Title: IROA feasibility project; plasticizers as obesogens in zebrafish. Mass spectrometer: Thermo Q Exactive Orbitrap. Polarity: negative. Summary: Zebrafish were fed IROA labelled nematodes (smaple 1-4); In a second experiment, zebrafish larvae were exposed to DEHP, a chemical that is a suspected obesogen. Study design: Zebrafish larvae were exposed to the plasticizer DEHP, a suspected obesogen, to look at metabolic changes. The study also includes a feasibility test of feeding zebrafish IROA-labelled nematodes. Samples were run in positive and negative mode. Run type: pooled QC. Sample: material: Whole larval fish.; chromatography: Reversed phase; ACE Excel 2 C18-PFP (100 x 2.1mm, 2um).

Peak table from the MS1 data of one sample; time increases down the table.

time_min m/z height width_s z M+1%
0.06 116.928 1.4e5 1 - -
0.06 123.902 1.1e5 1 - -
0.06 125.900 7.0e4 1 - -
0.06 90.009 5.4e4 1 - -
0.06 118.993 4.2e4 2 - -
0.06 272.956 3.9e4 1 - -
0.06 211.940 3.0e4 1 - -
0.06 135.971 9.3e4 1 - -
0.06 174.865 6.1e4 1 - -
0.06 129.976 4.4e4 1 - -
0.06 121.029 1.4e5 2 - -
0.06 404.845 1.2e5 1 - -
0.06 164.957 1.1e5 2 - -
0.06 394.892 1.0e5 1 - -
0.06 248.960 9.9e4 1 - -
0.06 472.835 9.5e4 1 - -
0.06 178.904 7.2e4 1 - -
0.06 248.888 7.1e4 1 - -
0.06 134.914 5.5e4 1 - -
0.06 140.986 4.9e4 3 - -
0.06 128.960 4.1e4 1 - -
0.06 130.875 4.0e4 1 - -
0.06 316.873 3.8e4 1 - -
0.06 168.876 3.7e4 1 - -
0.06 133.910 3.7e4 1 - -
0.06 167.872 3.0e4 1 - -
0.06 124.886 2.8e4 1 - -
0.06 257.919 2.7e4 1 - -
0.06 250.884 2.4e4 1 - -
0.06 89.024 2.2e4 1 - -
0.06 94.916 2.2e4 1 - -
0.06 152.905 2.0e4 1 - -
0.07 147.939 1.3e5 1 - -
0.07 152.978 1.3e5 1 - -
0.07 335.862 1.3e5 1 - -
0.07 316.802 1.2e5 1 - -
0.07 203.937 1.2e5 1 - -
0.07 476.776 1.2e5 1 - -
0.07 376.850 1.1e5 1 - -
0.07 333.858 1.1e5 1 - -
0.07 92.919 9.7e4 1 - -
0.07 280.868 8.8e4 1 - -
0.07 231.932 8.4e4 2 1 7
0.07 194.924 8.2e4 1 - -
0.07 100.953 7.6e4 1 - -
0.07 340.834 7.4e4 1 - -
0.07 212.916 7.2e4 1 - -
0.07 386.841 7.0e4 1 - -
0.07 300.832 6.8e4 1 - -
0.07 207.931 5.9e4 1 - -
0.07 99.949 5.3e4 1 - -
0.07 340.855 5.2e4 1 - -
0.07 177.900 5.1e4 1 - -
0.07 185.934 4.9e4 1 - -
0.07 194.906 4.8e4 1 - -
0.07 157.931 4.2e4 1 - -
0.07 318.891 4.0e4 1 - -
0.07 90.933 3.9e4 1 - -
0.07 104.929 3.8e4 1 - -
0.07 78.958 3.7e4 2 - -
0.07 159.947 3.5e4 1 - -
0.07 141.943 3.4e4 1 - -
0.07 198.895 3.3e4 1 - -
0.07 109.986 3.3e4 3 - -
0.07 162.933 3.2e4 1 - -
0.07 150.916 3.1e4 1 - -
0.07 230.882 2.6e4 1 - -
0.07 237.911 2.6e4 1 - -
0.07 101.940 2.4e4 1 - -
0.07 100.933 2.3e4 1 - -
0.07 238.915 2.3e4 1 - -
0.07 179.936 2.2e4 1 - -
0.07 150.983 1.7e4 4 - -
0.07 111.020 1.4e5 1 - -
0.07 114.019 1.3e5 10 - -
0.07 125.036 1.2e5 1 - -
0.07 98.024 1.2e5 1 - -
0.07 99.019 1.1e5 6 - -
0.07 123.020 9.4e4 2 - -
0.07 116.035 9.3e4 1 - -
0.07 102.020 8.0e4 9 - -
0.07 152.047 7.0e4 1 - -
0.07 95.025 4.7e4 2 - -
0.07 186.933 4.0e4 1 - -
0.07 318.871 3.1e4 1 - -
0.07 145.931 2.9e4 2 - -
0.07 226.928 2.7e4 2 - -
0.07 82.029 2.6e4 2 - -
0.07 171.956 2.0e4 2 - -
0.07 103.920 2.0e4 1 - -
0.07 125.873 1.8e4 2 - -
0.07 171.934 1.5e4 2 - -
0.08 171.910 1.1e5 2 - -
0.08 129.936 9.6e4 1 - -
0.08 124.028 8.9e4 2 - -
0.08 112.004 8.6e4 6 - -
0.08 75.008 7.8e4 25 - -
0.08 238.891 6.7e4 26 - -
0.08 97.040 6.0e4 4 - -
0.08 155.991 4.2e4 3 - -
0.08 344.880 4.1e4 2 - -
0.08 256.901 3.1e4 2 - -
0.08 99.926 2.7e4 1 - -
0.08 254.884 2.6e4 1 - -
0.08 168.836 2.1e4 2 - -
0.08 172.831 2.0e4 1 - -
0.08 155.010 1.9e4 4 - -
0.08 231.894 1.8e4 1 - -
0.08 227.900 5.7e4 2 - -
0.08 115.999 5.2e4 12 - -
0.08 229.915 4.6e4 2 - -
0.08 199.981 4.6e4 3 - -
0.08 149.009 3.7e4 30 - -
0.08 305.941 2.2e4 4 - -
0.08 318.830 1.7e4 2 - -
0.08 89.010 8.6e4 2 - -
0.08 115.051 3.6e4 4 - -
0.08 207.837 3.4e4 4 - -
0.08 261.951 1.6e4 4 - -
0.09 127.999 2.5e4 16 - -
0.09 174.004 2.0e4 2 - -
0.09 238.878 1.8e4 2 - -
0.09 255.822 3.2e4 4 - -
0.09 302.899 1.6e4 2 - -
0.10 197.807 1.1e5 3 - -
0.10 195.811 9.9e4 3 - -
0.10 199.805 5.7e4 4 - -
0.10 257.819 3.0e4 4 - -
0.10 231.956 2.2e4 11 - -
0.10 153.869 1.6e4 3 - -
0.11 104.954 5.5e4 12 - -
0.11 80.974 4.0e4 16 - -
0.11 205.840 3.7e4 4 - -
0.11 154.898 2.9e4 6 - -
0.11 156.895 1.8e4 4 - -
0.11 146.946 9.8e4 14 - -
0.11 92.928 2.7e4 7 - -
0.12 252.907 2.0e4 6 - -
0.12 132.946 1.6e4 3 - -
0.13 132.030 1.0e5 21 1 4
0.13 101.007 3.1e4 19 - -
0.13 232.915 2.5e4 10 - -
0.13 201.015 2.3e4 10 - -
0.13 94.925 1.5e4 4 - -
0.13 166.924 7.3e4 13 - -
0.13 128.035 3.0e4 15 - -
0.13 154.928 1.5e4 4 - -
0.13 136.932 4.1e4 13 - -
0.13 82.971 2.4e4 9 - -
0.13 74.961 1.5e4 5 - -
0.14 230.899 1.7e4 5 - -
0.15 88.899 1.1e5 3 - -
0.15 211.981 3.5e4 25 - -
0.15 182.988 2.0e4 4 - -
0.15 238.931 1.6e4 2 - -
0.15 92.025 1.4e5 6 - -
0.15 103.014 9.1e4 30 - -
0.16 88.902 8.4e4 1 - -
0.16 317.941 1.6e4 1 - -
0.16 100.988 5.6e4 7 - -
0.17 89.010 1.2e5 7 - -
0.17 78.958 2.3e4 29 - -
0.17 103.999 1.9e4 7 - -
0.17 138.031 7.6e4 12 - -
0.18 153.946 1.5e4 3 - -
0.19 97.004 2.7e4 11 - -
0.19 137.981 2.5e4 13 - -
0.19 316.947 1.9e4 4 - -
0.20 92.025 1.2e5 4 - -
0.21 186.002 1.8e4 4 - -
0.21 86.007 1.5e4 5 - -
0.21 88.899 1.1e5 2 - -
0.21 100.988 5.4e4 3 - -
0.23 128.980 6.2e4 30 - -
0.23 229.963 1.6e4 9 - -
0.23 88.901 8.2e4 2 - -
0.23 93.007 2.9e4 11 - -
0.26 215.994 1.8e4 2 - -
0.27 186.002 1.7e4 5 - -
0.27 88.899 1.3e5 2 - -
0.27 440.887 1.6e4 1 - -
0.29 215.010 4.4e4 39 - -
0.30 138.965 3.6e4 29 - -
0.30 268.953 2.6e4 22 - -
0.31 184.970 2.6e4 26 - -
0.31 189.999 2.1e4 22 - -
0.31 219.893 1.7e4 6 - -
0.31 172.970 2.9e4 27 - -
0.32 87.008 4.2e4 34 - -
0.34 176.936 9.0e4 32 - -
0.34 112.999 7.8e4 34 - -
0.34 246.944 2.9e4 21 - -
0.35 198.936 1.5e5 34 - -
0.35 84.990 1.2e5 31 - -
0.35 111.973 2.9e4 26 - -
0.36 100.988 5.7e4 9 - -
0.36 170.941 3.8e4 30 - -
0.37 340.937 1.6e4 5 - -
0.38 89.010 1.4e5 22 - -
0.38 88.901 5.1e4 2 - -
0.38 89.076 5.1e4 3 - -
0.38 530.879 1.9e4 23 - -
0.38 440.886 1.6e4 3 - -
0.39 208.947 2.6e4 28 - -
0.39 88.966 1.1e5 5 - -
0.39 96.960 5.7e4 32 - -
0.39 308.915 2.1e4 15 - -
0.39 180.999 1.7e4 1 - -
0.40 100.988 5.6e4 2 - -
0.40 259.875 3.2e4 6 - -
0.40 246.970 1.8e4 3 - -
0.40 201.968 8.1e4 30 - -
0.41 224.963 3.3e4 25 - -
0.42 134.994 7.9e4 31 - -
0.42 186.965 7.4e4 30 - -
0.43 88.901 7.7e4 1 - -
0.43 155.991 2.0e4 1 - -
0.44 141.030 1.8e4 5 - -
0.44 308.930 1.6e4 4 - -
0.46 100.985 1.9e4 6 - -
0.46 157.979 1.8e4 7 - -
0.46 117.986 9.7e4 33 - -
0.46 93.008 2.8e4 15 - -
0.47 88.901 7.2e4 2 - -
0.47 155.010 1.5e4 1 - -
0.47 178.957 2.6e4 23 - -
0.47 238.878 2.1e4 5 - -
0.47 312.895 2.6e4 23 - -
0.48 178.984 8.1e4 27 - -
0.48 196.921 5.4e4 32 - -
0.48 424.921 4.0e4 28 - -
0.48 316.947 1.7e4 5 - -
0.49 144.975 2.6e4 6 - -
0.49 127.015 2.0e4 5 - -
0.49 216.939 1.5e4 30 - -
0.49 120.002 1.7e4 4 - -
0.51 202.970 3.3e4 28 - -
0.51 446.900 1.9e4 3 - -
0.52 86.024 1.5e4 3 - -
0.52 93.008 3.2e4 10 - -
0.52 198.894 2.0e4 2 - -
0.53 127.999 1.9e4 6 - -
0.53 219.893 1.5e4 2 - -
0.53 88.899 9.7e4 2 - -
0.54 148.954 4.2e4 30 - -
0.54 92.025 3.3e4 7 - -
0.54 112.989 2.1e4 3 - -
0.54 201.015 1.7e4 5 - -
0.55 100.988 6.2e4 10 - -
0.55 232.974 8.6e4 4 - -
0.55 278.980 3.2e4 3 - -
0.55 212.938 1.9e4 2 - -
0.55 114.984 1.6e4 2 - -
0.55 258.930 1.6e4 2 - -
0.56 88.965 1.4e5 27 - -
0.56 197.807 1.2e5 1 - -
0.56 195.810 1.1e5 1 - -
0.56 164.963 7.0e4 2 - -
0.56 168.949 6.8e4 2 - -
0.56 199.805 6.4e4 1 - -
0.56 298.916 5.6e4 2 - -
0.56 190.941 4.7e4 3 - -
0.56 164.835 3.7e4 2 - -
0.56 231.978 2.3e4 3 - -
0.56 184.944 2.1e4 1 - -
0.56 264.936 1.9e4 1 - -
0.56 236.941 1.6e4 2 - -
0.56 201.802 1.5e4 1 - -
0.56 162.839 1.1e5 2 - -
0.56 230.936 1.1e5 2 - -
0.56 160.842 1.1e5 3 - -
0.56 314.918 8.5e4 2 - -
0.56 204.980 5.5e4 3 - -
0.56 270.929 5.1e4 2 - -
0.56 196.944 3.9e4 3 - -
0.56 218.969 3.8e4 2 - -
0.56 166.933 3.5e4 3 - -
0.56 426.895 2.7e4 2 - -
0.56 130.956 2.4e4 2 - -
0.56 226.944 2.3e4 2 - -
0.56 227.900 2.0e4 4 - -
0.56 122.988 1.9e4 2 - -
0.56 308.929 1.8e4 1 - -
0.56 140.954 1.8e4 1 - -
0.56 196.985 1.8e4 3 - -
0.56 203.983 1.7e4 5 - -
0.56 210.923 1.7e4 1 - -
0.56 338.917 1.6e4 1 - -
0.57 204.956 1.3e5 3 - -
0.57 205.840 9.5e4 2 - -
0.57 207.836 7.8e4 2 - -
0.57 238.957 5.1e4 2 - -
0.57 209.834 3.0e4 2 - -
0.57 210.962 2.9e4 2 - -
0.57 125.873 2.8e4 3 - -
0.57 127.870 2.6e4 1 - -
0.57 266.952 2.3e4 2 - -
0.57 210.950 2.3e4 3 - -
0.57 216.954 2.2e4 2 - -
0.57 161.850 2.1e4 2 - -
0.57 187.941 1.5e4 5 - -
0.57 163.847 1.5e4 1 - -
0.57 106.993 2.9e4 3 - -
0.57 173.831 2.8e4 3 - -
0.57 213.957 2.3e4 2 - -
0.57 134.988 5.4e4 3 - -
0.57 215.868 4.7e4 3 - -
0.57 222.985 4.0e4 2 - -
0.57 264.963 2.1e4 2 - -
0.57 419.906 1.5e4 1 - -
0.58 252.946 6.7e4 3 - -
0.58 332.900 4.6e4 3 - -
0.58 420.878 4.4e4 3 - -
0.58 194.989 3.7e4 3 - -
0.58 374.911 3.4e4 4 - -
0.58 229.962 2.1e4 3 - -
0.58 376.887 6.0e4 3 - -
0.58 350.890 3.3e4 3 - -
0.58 118.966 3.2e4 4 - -
0.58 378.884 3.2e4 2 - -
0.58 108.989 2.5e4 1 - -
0.58 124.983 2.2e4 4 - -
0.58 410.900 2.2e4 1 - -
0.58 502.859 1.8e4 2 - -
0.58 252.996 1.5e4 3 - -
0.58 200.953 8.9e4 3 1 18
0.58 130.984 7.1e4 3 1 8
0.58 114.989 4.4e4 3 - -
0.58 148.949 3.1e4 2 - -
0.58 278.925 2.4e4 2 - -
0.58 278.904 2.3e4 2 - -
0.58 359.879 2.2e4 2 - -
0.58 474.832 1.7e4 1 - -
0.58 136.983 1.7e4 1 - -
0.58 161.948 1.6e4 2 - -
0.58 182.896 1.5e4 3 - -
0.59 372.902 9.0e4 3 - -
0.59 340.885 7.7e4 3 - -
0.59 222.898 6.1e4 3 - -
0.59 294.884 4.9e4 2 - -
0.59 200.903 4.0e4 3 - -
0.59 226.928 3.9e4 3 - -
0.59 370.886 3.8e4 3 - -
0.59 330.891 3.7e4 3 - -
0.59 316.856 3.2e4 2 - -
0.59 326.755 2.9e4 2 - -
0.59 168.912 2.9e4 3 - -
0.59 305.941 2.8e4 2 - -
0.59 217.866 2.6e4 3 - -
0.59 217.962 2.1e4 3 - -
0.59 280.902 2.1e4 2 - -
0.59 430.842 1.8e4 2 - -
0.59 300.883 1.7e4 1 - -
0.59 328.752 1.6e4 1 - -
0.59 531.814 1.6e4 1 - -
0.59 233.905 1.6e4 2 - -
0.59 186.917 1.6e4 3 - -
0.59 145.931 1.6e4 2 - -
0.59 231.894 1.6e4 3 - -
0.59 400.864 1.6e4 2 - -
0.59 197.902 1.5e4 2 - -
0.59 182.946 1.5e4 3 - -
0.59 334.921 1.4e5 3 1 10
0.59 180.862 1.2e5 3 - -
0.59 346.887 1.2e5 2 - -
0.59 222.947 1.0e5 3 - -
0.59 144.923 9.1e4 3 - -
0.59 524.862 8.2e4 3 1 10
0.59 196.907 7.7e4 3 - -
0.59 242.894 7.4e4 3 - -
0.59 318.871 7.2e4 2 - -
0.59 152.917 6.6e4 3 - -
0.59 254.941 6.4e4 3 - -
0.59 198.923 6.2e4 3 - -
0.59 532.815 6.2e4 2 - -
0.59 390.878 5.8e4 3 - -
0.59 286.920 5.6e4 2 - -
0.59 230.955 5.6e4 3 - -
0.59 432.859 5.5e4 2 - -
0.59 244.892 5.4e4 3 - -
0.59 110.943 5.4e4 3 - -
0.59 450.843 5.3e4 2 - -
0.59 270.883 5.3e4 3 - -
0.59 314.872 5.0e4 3 - -
0.59 268.898 4.6e4 3 - -
0.59 315.889 4.2e4 2 - -
0.59 200.919 4.1e4 3 - -
0.59 198.904 4.0e4 3 - -
0.59 328.880 3.9e4 2 - -
0.59 154.914 3.8e4 3 1 19
0.59 226.966 3.7e4 3 - -
0.59 401.854 3.6e4 2 - -
0.59 516.844 3.2e4 2 - -
0.59 313.889 3.2e4 2 - -
0.59 200.935 3.0e4 3 - -
0.59 386.879 3.0e4 3 - -
0.59 388.874 2.9e4 3 - -
0.59 202.919 2.7e4 2 - -
0.59 338.870 2.6e4 2 - -
0.59 207.931 2.5e4 2 - -
